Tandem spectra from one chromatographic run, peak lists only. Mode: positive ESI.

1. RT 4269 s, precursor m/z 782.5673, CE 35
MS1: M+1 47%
234.9306 158
309.2562 218
360.3235 100
386.8409 134
404.2244 917
468.7593 192
495.1796 204
502.4039 398
503.3839 644
504.6107 194
521.3439 512
522.6640 591
531.6107 146
535.2910 277
543.3130 146
566.2285 138
575.3743 134
600.3145 472
604.3743 218
622.5809 254
652.4438 591
654.2562 122
661.0515 121
672.7036 122
704.9902 219
734.4743 98
752.5300 158
766.2506 999
767.2409 383
775.5728 293

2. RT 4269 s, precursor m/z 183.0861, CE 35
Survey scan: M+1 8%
68.9688 33
98.9226 27
111.0136 28
123.0136 13
128.9901 109
141.9470 181
146.9785 602
164.9713 999

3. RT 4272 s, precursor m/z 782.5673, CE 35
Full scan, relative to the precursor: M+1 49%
223.9682 134
340.2151 115
362.6707 116
404.2156 143
425.3959 135
457.3420 293
493.9149 327
498.4081 193
502.3725 159
503.4825 520
504.2277 999
519.3040 429
520.3431 267
521.4083 97
522.3973 87
526.0430 146
546.3030 134
587.3630 96
599.8139 306
603.2624 201
604.4169 233
622.8486 165
643.4480 134
648.0025 125
652.2040 810
661.2749 264
725.7957 144
739.4551 407
741.2650 436
748.2684 258
756.0291 68
765.9769 897
766.6608 192

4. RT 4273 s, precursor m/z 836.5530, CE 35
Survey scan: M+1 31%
314.2814 15
315.1377 22
331.3202 55
337.3662 429
355.0312 36
358.9896 31
367.2118 24
397.7061 20
401.2872 36
437.1550 29
447.3646 32
460.8447 27
467.3075 39
514.5627 33
539.0361 25
540.1142 15
541.3917 999
565.2745 541
575.5372 979
577.0221 34
577.6310 78
593.3184 75
600.1211 33
610.0883 23
658.5753 18
664.2535 15
697.6096 40
713.1920 44
732.3907 40
762.0157 18
767.2217 18
801.8441 22
803.5904 256
820.2438 59
820.9314 29
821.5692 18

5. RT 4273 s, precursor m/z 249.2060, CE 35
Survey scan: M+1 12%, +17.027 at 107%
97.0533 14
100.8928 38
114.9106 297
116.9561 161
123.0767 11
132.9543 20
137.0509 14
159.0390 13
172.8844 999
174.9588 106
189.0709 18
191.0821 28
193.0240 23
203.1402 36
207.1974 14
213.2353 10
221.1155 29
231.0945 155
239.7563 15

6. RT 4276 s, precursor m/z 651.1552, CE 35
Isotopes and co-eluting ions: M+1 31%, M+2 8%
271.0389 999
403.1333 23
433.0957 45
475.2083 50
501.0680 22
519.0861 665
565.1206 52
633.0709 27

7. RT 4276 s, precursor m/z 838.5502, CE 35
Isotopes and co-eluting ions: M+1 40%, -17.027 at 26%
245.2217 16
313.3261 999
314.3787 57
330.8265 52
336.7383 47
337.3437 360
353.1726 48
371.4066 23
467.0739 96
468.9671 22
473.0428 35
514.4520 28
529.1168 22
532.1807 51
535.3760 28
541.3553 780
558.7687 28
564.1901 40
565.4313 374
575.4541 776
577.5818 80
593.8383 59
599.4340 26
610.1639 22
658.3566 32
683.7885 48
689.8309 40
732.2852 37
740.5444 33
766.4787 28
774.2713 21
780.7564 24
785.3439 27
803.4169 109
817.8950 21
821.0963 49

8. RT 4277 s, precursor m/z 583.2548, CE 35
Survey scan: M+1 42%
250.9533 23
278.3270 17
280.1443 75
304.1160 154
306.1464 19
319.1152 19
342.1855 39
343.1984 23
356.2635 43
358.3451 48
366.2053 53
373.4387 15
374.2115 64
384.3599 39
387.3603 31
402.2288 999
403.2352 140
404.3425 40
416.3314 18
418.2352 20
509.4096 21
510.3145 79
511.4053 68
521.3267 60
523.4052 32
524.2497 18
539.2648 106
539.9484 13
547.3931 46
548.4211 15
555.4003 182
556.4560 18
565.2800 249
566.4318 90
567.5292 39
568.3849 79

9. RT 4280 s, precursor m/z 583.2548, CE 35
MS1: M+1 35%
251.1060 14
280.2490 85
304.2079 170
306.2069 16
319.3279 13
342.2735 57
343.2797 38
344.2857 12
356.2958 55
358.2675 49
366.2672 62
374.0920 48
384.1775 55
387.2477 30
389.2065 16
402.2538 999
403.2792 107
404.3658 41
416.2780 13
418.2203 15
509.3991 18
510.3389 70
511.3684 77
521.3327 58
523.1953 38
524.3394 18
537.2206 20
539.3596 119
540.4529 18
547.2917 36
555.3572 143
565.3148 244
566.2713 77
567.2681 37
568.3051 92
569.3829 13

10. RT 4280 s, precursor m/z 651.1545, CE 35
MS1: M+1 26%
270.9970 999
313.0753 11
403.1061 21
433.0280 73
438.2993 15
475.1489 45
501.1443 18
519.1500 648
521.3765 11
565.1718 64

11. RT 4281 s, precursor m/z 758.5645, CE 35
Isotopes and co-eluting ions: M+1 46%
281.1454 346
287.2740 205
316.3296 306
340.9850 400
383.2727 234
387.4748 191
389.1409 134
429.1476 331
478.2955 495
487.2856 220
487.8997 191
502.5400 999
529.2845 316
539.4852 335
573.5587 714
586.7463 365
587.8252 119
623.4018 248
629.2877 601
631.8534 318
635.6663 177
668.3311 133
672.7809 162
676.8419 290
682.8815 562
698.6056 695
710.5470 133
715.4431 290
722.3269 277
726.2139 542
740.4176 739
750.9523 349

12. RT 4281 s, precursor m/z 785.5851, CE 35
236.2839 249
267.9421 232
271.1084 499
330.8736 336
369.1719 441
393.4275 148
395.3693 144
407.3260 407
412.2242 252
440.0901 367
453.9260 229
455.3211 459
457.9509 232
486.2350 319
490.5047 163
523.5125 180
526.8023 282
537.1655 494
576.9249 543
585.0152 285
597.1133 263
617.1560 273
698.4047 653
710.3391 394
713.1951 438
723.1692 407
727.5680 551
729.4388 214
755.6993 197
761.8805 354
767.3852 999
768.0934 284

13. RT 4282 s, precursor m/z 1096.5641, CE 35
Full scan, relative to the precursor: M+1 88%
649.3011 25
683.3157 31
754.3206 42
770.2404 11
772.3165 689
793.3217 12
796.4114 44
814.2975 47
838.4352 13
863.0247 13
880.4355 71
898.2623 114
916.4585 27
933.8108 160
934.4165 999
976.3102 20
1042.3328 11
1060.4728 57
1078.3589 20

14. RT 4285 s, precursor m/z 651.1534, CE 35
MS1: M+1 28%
271.0614 999
337.1881 14
403.1528 17
433.0454 58
475.2463 47
501.1030 25
519.1663 677
565.2054 71
633.2831 19

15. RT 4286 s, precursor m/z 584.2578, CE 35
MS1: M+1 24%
280.1525 70
281.1700 26
304.1871 165
305.1492 29
342.3510 52
343.2100 41
344.3118 22
356.2704 57
357.2623 23
358.3394 45
366.1535 76
367.3119 29
374.2416 60
384.2309 59
385.2426 19
387.1838 33
402.2057 999
403.2515 427
404.2525 82
418.2416 19
510.3318 77
511.3392 100
521.4007 65
522.4517 38
523.3217 36
524.3187 33
539.3734 105
540.4188 53
547.2880 31
555.3289 144
556.3606 62
565.3301 222
566.2993 163
567.4650 36
568.2808 82
569.3344 30

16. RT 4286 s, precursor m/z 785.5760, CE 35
328.8958 227
365.2197 543
373.3403 285
381.3085 207
405.2108 718
420.2896 346
454.6559 447
472.0490 286
505.3755 327
507.1500 389
520.3971 214
522.5285 427
525.5843 384
541.4437 305
599.2463 999
600.4454 408
607.3531 208
625.7438 403
647.2765 677
653.4746 262
654.3812 602
697.5529 767
705.3251 174
723.4025 390
725.5556 667
749.6891 644
767.0973 748
767.7574 535

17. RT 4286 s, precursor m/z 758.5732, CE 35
247.1836 315
248.7994 173
264.0200 96
265.9254 80
271.2299 142
341.3013 80
451.4675 104
461.3423 142
479.9238 72
496.5944 291
505.2059 88
515.2864 80
537.5547 304
553.9716 73
566.1389 164
569.7432 245
570.6374 143
573.5773 277
588.1958 57
589.5810 88
670.3945 97
675.1396 143
680.2277 119
687.1921 216
704.3087 150
740.5701 999

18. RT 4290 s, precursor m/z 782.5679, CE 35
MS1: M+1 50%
257.0466 57
290.2752 82
406.2498 71
502.3716 999
520.3936 598
538.0630 38
597.2512 49
599.5583 89
620.1141 132
665.3743 45
669.5815 86
683.2460 38
717.8857 45
722.4354 114
750.8089 41

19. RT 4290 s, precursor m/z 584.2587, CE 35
280.1332 82
304.1586 194
305.1671 39
342.2303 57
343.2898 48
356.2839 48
357.3361 26
358.2614 50
366.2287 67
367.3165 24
374.1883 61
384.2444 51
385.2791 24
387.2537 42
402.2580 999
403.2430 485
404.2859 93
416.2957 23
510.3028 87
511.3671 80
512.3077 32
521.3259 61
522.3801 40
523.3318 44
524.2320 29
539.3284 126
540.4299 65
547.3394 35
548.2744 27
555.2974 165
556.3697 91
565.2780 199
566.3145 190
567.5222 49
568.3307 84
569.3300 36

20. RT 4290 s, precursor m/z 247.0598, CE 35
216.9593 29
229.0724 11
231.9984 999

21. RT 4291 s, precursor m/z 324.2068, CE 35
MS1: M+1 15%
211.9770 35
268.1743 999

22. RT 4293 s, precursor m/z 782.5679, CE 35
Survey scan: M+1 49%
401.0379 29
471.3655 34
484.1452 37
502.3145 999
520.4523 628
579.7828 70
607.2164 47
614.6976 37
655.4761 96
658.0911 42
698.7407 52
713.4890 37
723.8624 63
732.6627 75
745.4384 52
746.0423 32
753.6926 75

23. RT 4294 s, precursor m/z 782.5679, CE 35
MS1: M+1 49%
271.1551 75
284.2319 45
295.2221 54
310.9683 39
319.1863 55
353.2065 133
379.1210 33
399.0096 96
402.2896 33
403.2696 252
435.0135 39
449.5520 48
477.1450 94
502.4060 978
503.4011 388
520.4416 999
521.4673 194
553.7601 121
570.0609 33
595.5631 45
599.5865 55
600.5146 139
609.5479 64
619.4435 57
620.6033 33
621.6558 137
639.1777 55
651.1924 387
664.1373 77
693.1429 49
697.0461 48
724.6158 77
739.9144 43
747.4272 33
750.1646 52
765.4814 281

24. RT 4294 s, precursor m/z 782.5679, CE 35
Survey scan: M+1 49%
262.9557 183
270.8865 110
283.3560 250
338.1673 269
403.3574 153
443.1392 152
477.3691 435
478.0389 281
483.3783 236
502.4077 367
503.5764 849
504.3339 507
512.0446 587
514.5068 194
519.2658 259
520.1130 359
521.4349 810
522.3723 247
560.6378 175
569.6481 154
578.3514 284
579.2569 121
599.6680 89
601.1760 282
604.6481 131
622.4290 183
647.0834 175
650.7925 324
652.1917 999
692.5996 333
698.1487 166
748.6818 362
756.8547 185
766.4760 164
767.8627 185
769.1637 121

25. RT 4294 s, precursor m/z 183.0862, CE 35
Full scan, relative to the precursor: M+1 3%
68.9796 35
98.9144 30
111.0405 32
123.0410 13
128.9445 107
141.8780 106
146.9890 616
164.9583 999

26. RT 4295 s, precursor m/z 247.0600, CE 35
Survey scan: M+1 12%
217.0161 28
232.0527 999

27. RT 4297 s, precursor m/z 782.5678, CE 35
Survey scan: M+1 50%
339.9971 40
350.7606 38
388.2991 26
403.2826 418
441.4360 83
444.5245 21
453.3370 72
495.5555 23
502.4105 584
503.4162 385
517.0090 32
518.9608 128
520.3202 999
521.3672 207
533.4778 44
535.3939 38
583.3088 35
589.0699 35
600.5373 54
644.5143 37
651.2070 461
664.5359 29
665.9014 37
723.5688 29
755.0444 93
764.7090 105
765.7989 97

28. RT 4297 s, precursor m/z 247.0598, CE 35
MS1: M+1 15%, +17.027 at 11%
216.9609 28
231.9968 999

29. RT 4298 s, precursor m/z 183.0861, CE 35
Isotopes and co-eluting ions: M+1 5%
68.8874 41
98.9670 33
110.9259 30
122.9418 19
128.9848 100
141.9782 128
147.0069 592
164.9922 999

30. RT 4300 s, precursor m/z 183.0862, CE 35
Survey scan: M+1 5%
68.9064 41
98.9905 29
111.0076 32
123.0476 16
128.9802 113
146.9846 565
164.9482 999

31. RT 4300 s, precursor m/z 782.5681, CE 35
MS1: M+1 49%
271.2888 246
390.2469 190
404.1934 150
426.1674 100
448.2902 121
460.5088 159
478.3385 386
503.2332 999
504.2537 202
509.0533 277
519.3054 161
520.1643 906
521.6344 357
522.2490 200
536.5525 256
539.6877 670
623.8926 231
643.2174 160
652.0753 150
695.0813 281
698.2921 118
714.4769 129
724.5313 366
743.1054 91
766.5347 300
767.1863 91
775.3771 168

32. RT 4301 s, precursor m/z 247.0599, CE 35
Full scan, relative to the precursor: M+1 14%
217.0384 20
218.0652 26
232.0694 499
233.0561 999

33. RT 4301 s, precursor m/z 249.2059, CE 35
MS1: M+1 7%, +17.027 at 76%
101.0205 17
114.9461 76
117.0358 27
173.0120 273
175.0064 28
193.0837 12
207.0944 11
219.0419 25
221.2557 11
230.9923 61
233.0705 74
234.0547 999

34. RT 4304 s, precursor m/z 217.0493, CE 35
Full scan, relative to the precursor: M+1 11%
116.9627 14
145.1199 16
160.9639 19
172.9694 108
189.0488 50
201.9604 999

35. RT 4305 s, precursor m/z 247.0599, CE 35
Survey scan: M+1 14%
217.0264 19
217.9984 30
232.0074 509
232.9868 999

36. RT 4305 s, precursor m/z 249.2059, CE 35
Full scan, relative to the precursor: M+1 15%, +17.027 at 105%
114.9752 60
116.9884 28
172.9217 170
175.1979 12
189.0448 16
193.0631 12
218.0094 10
218.9143 28
231.1077 47
233.0218 75
234.0069 999

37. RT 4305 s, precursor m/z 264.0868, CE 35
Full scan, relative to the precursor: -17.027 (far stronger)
108.8950 24
120.8515 50
122.1625 40
122.9803 185
126.1140 38
132.9748 83
149.8941 30
150.9304 54
163.8934 79
171.0210 30
172.0116 27
174.9574 87
178.9848 90
186.9879 35
190.9104 99
191.9799 73
204.1555 68
204.9633 84
211.0398 30
217.9783 458
219.1741 94
220.1651 225
221.1833 102
221.9672 64
228.0125 33
229.0961 36
234.8420 45
236.0784 209
243.1255 251
246.1341 999
247.1107 70
248.1669 81
249.0145 102
252.8563 59
254.7188 148

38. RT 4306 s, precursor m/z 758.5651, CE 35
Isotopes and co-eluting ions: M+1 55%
280.9887 114
322.9795 152
366.7950 365
381.2836 340
402.3939 298
418.9307 112
448.1205 466
449.9719 181
478.2296 249
495.0739 777
496.4816 193
502.8973 304
564.2878 366
573.6677 999
587.5510 420
596.5256 529
610.6738 139
623.3231 420
634.6481 634
646.2859 152
669.2123 179
688.4833 246
704.9288 246
712.1557 291
716.2039 230
740.5137 166
743.8137 447

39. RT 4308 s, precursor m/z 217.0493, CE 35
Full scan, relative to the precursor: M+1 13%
117.0661 16
145.0037 12
161.0539 20
173.0968 144
189.0030 57
202.0037 999

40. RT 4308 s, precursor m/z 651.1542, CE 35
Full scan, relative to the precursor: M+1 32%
271.0819 999
403.2018 19
433.1244 37
475.2395 29
501.1143 14
519.1774 599
565.1915 46
632.3984 14
633.2892 15

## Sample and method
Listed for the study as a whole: Petroselinum crispum, blank sample
Mass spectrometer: LTQ-FT (Thermo Fisher Scientific)
Sample: cultivar: Paramount; treatment: greenhouse grown, 34S labeled; organism: Petroselinum crispum; tissue: shoot
Project: LC-MS analysis of parsley
Accession: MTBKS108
